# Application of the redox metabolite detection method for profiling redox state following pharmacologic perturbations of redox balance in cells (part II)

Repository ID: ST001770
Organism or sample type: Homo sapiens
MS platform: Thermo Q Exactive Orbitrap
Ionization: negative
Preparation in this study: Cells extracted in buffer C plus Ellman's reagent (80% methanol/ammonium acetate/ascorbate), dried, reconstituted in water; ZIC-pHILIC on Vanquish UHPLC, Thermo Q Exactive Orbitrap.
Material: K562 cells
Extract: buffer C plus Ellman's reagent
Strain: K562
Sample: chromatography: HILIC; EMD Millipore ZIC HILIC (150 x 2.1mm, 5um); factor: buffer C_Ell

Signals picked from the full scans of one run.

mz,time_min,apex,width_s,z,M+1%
398.059,8.65,7.2e4,10,-,-
306.100,8.65,6.9e4,9,-,-
239.963,8.65,6.8e4,6,-,-
294.180,8.65,6.3e4,6,-,-
427.127,8.65,6.1e4,11,-,-
256.050,8.65,6.0e4,11,-,-
326.188,8.65,5.7e4,6,-,-
431.105,8.65,5.7e4,6,-,-
686.105,8.67,6.8e4,9,-,-
130.051,8.69,6.3e5,9,-,-
195.811,8.69,5.7e5,26,-,-
355.053,8.69,3.1e5,14,1,17
350.032,8.69,2.6e5,6,-,-
352.029,8.69,1.5e5,6,-,-
483.098,8.69,1.4e5,9,-,-
129.056,8.69,1.4e5,45,-,-
481.101,8.69,1.3e5,9,-,-
574.095,8.69,1.1e5,11,1,13
159.066,8.69,1.1e5,19,-,-
123.062,8.69,1.1e5,9,-,-
384.051,8.69,1.1e5,12,-,-
123.999,8.69,1.0e5,26,-,-
72.009,8.69,8.7e4,9,-,-
354.073,8.69,6.8e4,11,-,-
309.047,8.69,6.2e4,9,-,-
446.108,8.69,6.0e4,6,-,-
439.149,8.71,3.8e5,11,1,26
364.119,8.71,2.9e5,9,1,11
310.078,8.71,9.6e4,9,-,-
228.064,8.72,3.8e5,16,1,10
305.052,8.72,2.8e5,15,1,13
549.175,8.72,2.2e5,10,1,22
194.049,8.72,1.9e5,13,-,-
249.109,8.72,1.5e5,10,-,-
322.083,8.72,1.4e5,4,-,-
588.176,8.72,1.2e5,16,-,-
375.155,8.72,1.0e5,8,-,-
130.999,8.72,1.0e5,9,-,-
395.100,8.72,8.8e4,5,-,-
429.153,8.72,8.5e4,10,-,-
565.204,8.72,8.1e4,9,-,-
300.039,8.72,7.3e4,6,-,-
353.037,8.72,6.2e4,9,-,-
680.249,8.74,2.8e5,10,1,22
665.123,8.74,2.4e5,16,-,-
112.052,8.76,6.7e5,6,-,-
554.213,8.76,5.9e5,11,1,12
166.039,8.76,4.3e5,15,-,-
316.117,8.76,3.2e5,14,-,-
298.115,8.76,2.7e5,13,1,20
168.036,8.76,1.8e5,11,-,-
428.110,8.76,1.8e5,10,1,18
192.989,8.76,1.6e5,15,-,-
125.001,8.76,1.6e5,11,-,-
346.090,8.76,1.5e5,16,-,-
448.123,8.76,1.5e5,16,-,-
116.072,8.76,1.4e5,30,-,-
447.139,8.76,1.3e5,10,-,-
423.142,8.76,1.3e5,11,-,-
371.067,8.76,6.9e4,9,-,-
376.138,8.76,5.7e4,9,-,-
397.116,8.76,5.6e4,11,-,-
241.072,8.78,1.3e5,11,-,-
328.117,8.80,7.5e5,13,1,18
226.049,8.80,5.2e5,11,-,-
436.160,8.80,5.0e5,13,1,22
211.002,8.80,2.8e5,15,-,-
328.079,8.80,2.7e5,14,1,20
331.556,8.80,2.6e5,7,2,24
288.120,8.80,2.6e5,11,1,23
411.166,8.80,2.6e5,10,1,17
334.126,8.80,2.2e5,24,-,-
152.996,8.80,2.0e5,13,-,-
78.959,8.80,2.0e5,11,-,-
297.109,8.80,1.8e5,10,-,-
649.307,8.80,1.8e5,9,1,20
644.270,8.80,1.5e5,9,1,53
190.018,8.80,1.5e5,17,-,-
371.020,8.80,1.2e5,17,-,-
816.355,8.80,1.2e5,9,-,-
181.992,8.80,1.1e5,24,-,-
346.128,8.80,1.1e5,14,-,-
302.101,8.80,1.1e5,13,-,-
300.086,8.80,9.1e4,10,-,-
319.092,8.80,8.5e4,10,-,-
230.020,8.80,8.4e4,11,-,-
540.217,8.80,8.3e4,9,-,-
324.058,8.80,8.3e4,6,-,-
143.072,8.80,7.8e4,9,-,-
250.145,8.80,7.6e4,13,-,-
322.090,8.80,7.4e4,4,-,-
561.183,8.80,7.1e4,9,-,-
666.125,8.80,7.0e4,13,-,-
173.082,8.80,6.9e4,9,-,-
518.235,8.80,6.3e4,11,-,-
690.321,8.81,9.9e4,12,1,48
386.123,8.81,8.8e4,15,-,-
559.249,8.81,8.6e4,10,-,-
283.114,8.83,7.8e5,12,1,11
304.079,8.83,4.6e5,13,1,10
188.021,8.83,4.2e5,17,-,-
152.044,8.83,3.4e5,13,-,-
261.132,8.83,2.4e5,10,-,-
295.885,8.83,2.3e5,13,-,-
87.045,8.83,1.8e5,37,-,-
382.105,8.83,1.8e5,13,-,-
224.057,8.83,1.7e5,10,-,-
140.984,8.83,1.7e5,6,-,-
131.059,8.83,1.7e5,13,-,-
283.103,8.83,1.3e5,9,-,-
157.087,8.83,9.8e4,15,-,-
229.083,8.83,9.4e4,34,-,-
239.140,8.83,8.4e4,17,-,-
339.058,8.83,7.3e4,6,-,-
245.053,8.83,7.2e4,6,-,-
162.077,8.83,6.5e4,9,-,-
321.105,8.83,6.1e4,14,-,-
345.105,8.83,5.6e4,11,-,-
119.035,8.87,7.4e5,26,-,-
383.101,8.87,7.1e5,13,1,16
163.074,8.87,3.3e5,26,-,-
387.079,8.87,2.9e5,9,-,-
199.171,8.87,2.3e5,34,-,-
227.202,8.87,1.7e5,32,-,-
339.075,8.87,1.7e5,10,-,-
165.047,8.87,1.5e5,9,-,-
297.883,8.87,1.4e5,13,-,-
92.048,8.87,1.4e5,11,-,-
177.041,8.87,1.3e5,17,-,-
113.055,8.87,1.0e5,11,-,-
177.092,8.87,1.0e5,21,-,-
341.151,8.87,1.0e5,11,-,-
102.056,8.87,9.7e4,28,-,-
387.155,8.87,9.5e4,5,-,-
445.124,8.87,8.9e4,13,-,-
253.218,8.87,8.5e4,11,-,-
282.252,8.87,7.5e4,19,-,-
108.004,8.87,7.0e4,9,-,-
392.202,8.87,6.9e4,6,-,-
341.073,8.87,6.9e4,13,-,-
112.041,8.87,6.8e4,9,-,-
417.189,8.87,6.5e4,17,-,-
168.013,8.90,6.1e5,13,-,-
357.068,8.90,6.0e5,12,1,14
397.089,8.90,5.1e5,12,1,17
365.053,8.90,2.4e5,17,-,-
212.066,8.90,2.0e5,15,-,-
171.103,8.90,1.7e5,32,-,-
254.016,8.90,1.6e5,27,-,-
211.083,8.90,1.6e5,15,-,-
155.059,8.90,1.4e5,17,-,-
212.003,8.90,1.4e5,15,-,-
375.079,8.90,1.2e5,8,-,-
291.072,8.90,1.1e5,19,-,-
223.029,8.90,9.8e4,26,-,-
304.068,8.90,9.7e4,9,-,-
293.052,8.90,8.4e4,14,-,-
369.085,8.90,8.3e4,9,-,-
322.090,8.90,7.4e4,5,-,-
247.059,8.90,6.6e4,11,-,-
343.089,8.90,6.0e4,6,-,-
311.062,8.90,6.0e4,6,-,-
154.999,8.90,5.7e4,9,-,-
352.094,8.92,5.8e5,12,-,-
307.114,8.92,2.3e5,12,-,-
293.036,8.92,2.1e5,10,-,-
258.062,8.92,1.8e5,6,-,-
130.087,8.94,3.0e5,39,-,-
237.125,8.94,3.0e5,46,-,-
255.992,8.94,2.5e5,12,-,-
114.028,8.94,2.1e5,26,-,-
194.046,8.94,2.0e5,11,-,-
101.061,8.94,1.9e5,32,-,-
235.122,8.94,1.7e5,9,-,-
154.015,8.94,1.7e5,30,-,-
224.066,8.94,1.6e5,15,-,-
165.033,8.94,1.4e5,9,-,-
168.082,8.94,1.2e5,30,-,-
74.991,8.94,9.7e4,15,-,-
88.012,8.94,9.6e4,24,-,-
125.018,8.94,9.3e4,9,-,-
135.045,8.94,9.0e4,24,-,-
171.066,8.94,8.8e4,26,-,-
239.060,8.94,8.7e4,24,-,-
304.955,8.94,8.7e4,9,-,-
393.084,8.94,8.5e4,32,-,-
314.001,8.94,8.5e4,6,-,-
110.025,8.94,8.3e4,11,-,-
247.004,8.94,7.6e4,14,-,-
282.065,8.94,6.9e4,15,-,-
282.972,8.94,6.6e4,8,-,-
317.036,8.94,6.0e4,9,-,-
223.997,8.94,5.7e4,11,-,-
430.009,8.94,5.7e4,13,-,-
395.084,8.94,5.6e4,9,-,-
302.959,8.96,4.4e5,9,-,-
140.984,8.97,5.5e5,13,-,-
166.054,8.97,4.6e5,39,-,-
95.934,8.97,2.5e5,15,-,-
378.074,8.97,2.3e5,29,-,-
